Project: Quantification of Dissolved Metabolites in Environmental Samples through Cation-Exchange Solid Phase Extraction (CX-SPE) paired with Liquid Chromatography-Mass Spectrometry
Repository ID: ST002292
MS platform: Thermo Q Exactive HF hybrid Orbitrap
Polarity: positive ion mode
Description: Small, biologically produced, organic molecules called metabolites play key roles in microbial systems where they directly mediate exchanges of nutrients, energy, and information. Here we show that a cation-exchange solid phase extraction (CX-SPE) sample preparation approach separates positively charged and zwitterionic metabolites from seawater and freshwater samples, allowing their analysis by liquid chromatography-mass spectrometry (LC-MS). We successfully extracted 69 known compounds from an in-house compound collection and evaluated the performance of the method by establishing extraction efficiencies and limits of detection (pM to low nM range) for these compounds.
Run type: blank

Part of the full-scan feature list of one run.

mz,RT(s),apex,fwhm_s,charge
86.097,182,1.9e4,9,-
151.033,182,1.9e4,5,-
115.095,182,1.8e4,10,-
202.108,182,1.8e4,25,-
234.186,182,1.6e4,8,-
80.949,183,5.0e4,144,-
198.186,183,2.7e4,83,-
368.601,183,2.0e4,7,-
179.118,184,2.6e4,80,-
95.050,184,2.6e4,9,-
115.123,184,2.5e4,113,-
198.067,184,2.2e4,15,-
61.062,184,2.0e4,10,-
119.086,184,1.9e4,9,-
113.084,184,1.8e4,16,-
117.103,185,2.8e4,99,-
178.109,186,2.0e4,15,-
225.123,186,1.7e4,7,-
152.082,186,5.5e4,171,-
167.093,186,2.9e4,135,-
228.160,186,2.5e4,33,-
91.042,186,2.2e4,35,-
102.055,186,2.0e4,13,-
246.134,186,1.9e4,13,-
197.129,186,1.8e4,20,-
149.060,186,1.5e4,6,-
105.045,187,1.1e5,13,-
721.508,187,6.7e4,310,-
126.078,187,4.7e4,19,-
216.066,187,3.1e4,39,-
226.122,187,2.7e4,22,-
445.667,187,2.5e4,19,-
410.184,187,2.3e4,10,-
493.328,187,1.9e4,9,-
122.043,187,1.7e4,13,-
144.928,188,2.7e4,151,-
131.082,188,2.3e4,51,-
227.184,188,2.0e4,11,-
127.050,188,1.9e4,10,-
302.139,188,1.8e4,8,-
